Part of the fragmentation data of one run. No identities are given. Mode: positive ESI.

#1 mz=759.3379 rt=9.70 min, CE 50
strong (>30%): 283.0691
medium (5-30%): 113.9052 131.8538 239.1055 312.3535 382.2242

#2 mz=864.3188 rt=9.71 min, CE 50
strong (>30%): 261.0883 277.0597
medium (5-30%): 159.0598 302.8560 731.3968

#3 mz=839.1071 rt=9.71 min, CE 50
strong (>30%): 116.0173 126.4846 208.7785 365.5346 431.0310

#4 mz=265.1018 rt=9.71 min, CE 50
strong (>30%): 247.0920
medium (5-30%): 72.0657 114.0726 246.8381

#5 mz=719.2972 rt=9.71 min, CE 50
strong (>30%): 239.1060 240.1092 241.1027
medium (5-30%): 84.9418 131.1185 136.8805 301.0724 387.4239 390.3362 598.5399

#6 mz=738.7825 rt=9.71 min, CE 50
strong (>30%): 261.0876 262.0907
medium (5-30%): 157.1332 263.0846

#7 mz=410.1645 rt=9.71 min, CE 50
strong (>30%): 239.1058
medium (5-30%): 73.8082 130.9032 147.3045 208.8718

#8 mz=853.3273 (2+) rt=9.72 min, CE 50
strong (>30%): 239.1061 277.0612 499.1530 558.1664 617.1791
medium (5-30%): 166.9319 197.4581 206.3959 215.6286 239.7387 279.0565

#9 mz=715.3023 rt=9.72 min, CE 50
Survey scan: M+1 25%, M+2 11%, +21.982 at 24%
strong (>30%): 239.1057
medium (5-30%): 131.1177
weak (<5%): 88.0755 112.0993 152.0374

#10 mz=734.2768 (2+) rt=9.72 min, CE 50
strong (>30%): 239.1057 277.0531 515.1518
medium (5-30%): 247.7858 370.9231 545.0389

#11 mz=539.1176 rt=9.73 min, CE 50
strong (>30%): 301.0190
medium (5-30%): 94.9850 97.0763 128.0944 163.1336 239.1057 299.0052 301.0583 539.1172
weak (<5%): 83.9872 88.9056 270.9728 415.6744

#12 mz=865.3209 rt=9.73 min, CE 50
strong (>30%): 261.0875 277.0616
medium (5-30%): 213.9655 280.2305 332.3836 432.9177 522.7819 768.9191

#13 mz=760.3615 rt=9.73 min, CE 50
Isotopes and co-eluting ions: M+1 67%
strong (>30%): 239.1063
medium (5-30%): 90.5553 192.2843 574.3665 609.8893

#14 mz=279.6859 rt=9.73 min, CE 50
strong (>30%): 73.5836 82.3901 95.5526 140.2752 189.2040 206.1505 248.5986 248.6675

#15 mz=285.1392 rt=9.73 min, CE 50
strong (>30%): 94.9764 107.6536 240.1092 241.1039

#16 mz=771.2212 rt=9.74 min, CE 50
strong (>30%): 296.0239 297.0216 298.0219 536.1199
medium (5-30%): 122.9499 295.0280 420.9386 633.5203

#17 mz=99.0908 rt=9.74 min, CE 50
strong (>30%): 43.6537 60.2609 61.0734 73.2796 99.0920

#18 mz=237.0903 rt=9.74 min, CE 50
strong (>30%): 97.0762 128.0944 237.0907
medium (5-30%): 76.9909 192.0563

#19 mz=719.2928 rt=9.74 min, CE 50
strong (>30%): 131.1179 239.1058 240.1085 241.1015
medium (5-30%): 172.1727 242.1074 356.1724 716.2676

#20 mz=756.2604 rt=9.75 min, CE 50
strong (>30%): 184.8229 224.7931 227.9444 279.0607 406.6707

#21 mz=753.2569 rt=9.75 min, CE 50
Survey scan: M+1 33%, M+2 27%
strong (>30%): 277.0612
medium (5-30%): 515.1517
weak (<5%): 318.0803

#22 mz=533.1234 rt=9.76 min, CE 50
strong (>30%): 295.0252
medium (5-30%): 293.0097 336.0526
weak (<5%): 234.9684 264.9782 533.1228

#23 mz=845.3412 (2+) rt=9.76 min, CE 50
strong (>30%): 239.1058 261.0881
medium (5-30%): 293.8815 499.1812

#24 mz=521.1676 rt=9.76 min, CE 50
strong (>30%): 283.0696
medium (5-30%): 67.4936 70.5257 87.6405 114.7985 159.7352 204.1190 339.2229

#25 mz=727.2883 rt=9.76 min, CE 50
strong (>30%): 170.8573 183.0779 239.1055 261.0743 325.6746 720.9341

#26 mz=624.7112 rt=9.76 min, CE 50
strong (>30%): 161.8503 227.7833 239.1062 323.9344 538.4210

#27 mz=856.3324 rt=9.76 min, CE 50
strong (>30%): 119.0046 168.0233 261.0876 678.3657
medium (5-30%): 95.0144 238.8589

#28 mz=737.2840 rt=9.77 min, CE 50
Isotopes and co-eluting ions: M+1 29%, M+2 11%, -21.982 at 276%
strong (>30%): 261.0876
weak (<5%): 157.1333

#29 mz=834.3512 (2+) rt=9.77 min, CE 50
strong (>30%): 239.1059
weak (<5%): 240.1093 253.1244 260.4230 300.2440 518.9807 648.2942 1108.8647

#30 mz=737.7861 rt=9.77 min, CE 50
strong (>30%): 261.0877
medium (5-30%): 262.0908
weak (<5%): 157.1334

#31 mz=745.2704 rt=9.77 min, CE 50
strong (>30%): 82.9438 261.0863 277.0631 361.3207

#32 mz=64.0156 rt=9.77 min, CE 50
strong (>30%): 49.3212 54.6619

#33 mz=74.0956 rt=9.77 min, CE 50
strong (>30%): 74.0963
medium (5-30%): 46.0650
weak (<5%): 56.0493

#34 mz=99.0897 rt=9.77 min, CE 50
strong (>30%): 42.6730 51.4294 59.9910

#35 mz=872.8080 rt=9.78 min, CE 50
strong (>30%): 277.0626
medium (5-30%): 131.5507 288.1254 384.4066

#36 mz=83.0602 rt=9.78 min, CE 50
strong (>30%): 42.0338
medium (5-30%): 83.0606

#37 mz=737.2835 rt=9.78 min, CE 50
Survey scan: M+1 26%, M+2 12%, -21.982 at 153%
strong (>30%): 261.0876 263.0844
medium (5-30%): 262.0905
weak (<5%): 157.1333 261.0612

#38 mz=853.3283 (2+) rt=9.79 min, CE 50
strong (>30%): 239.1058 277.0597
medium (5-30%): 196.7112 214.2295 240.1096 279.0565 286.1274 472.0855 498.1473 515.1534 515.8304 557.1594 616.1788 1176.9780 1474.7462 1511.5811

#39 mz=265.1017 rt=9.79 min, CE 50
strong (>30%): 247.0914
medium (5-30%): 114.0716 116.1544 151.0929

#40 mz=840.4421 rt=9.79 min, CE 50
strong (>30%): 102.6066 129.0888 130.6113 142.3295 187.6203 387.0332

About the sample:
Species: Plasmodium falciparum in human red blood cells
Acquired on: Thermo Orbitrap Exploris 240
Sample: material: red blood cells; time: 12 h; health: infected; strain: PfD7-GFP; treatment: vehicle (DMSO); chromatography: HILIC; Atlantis Premier BEH Z-HILIC (100 x 2.1mm, 1.7um)
Dataset: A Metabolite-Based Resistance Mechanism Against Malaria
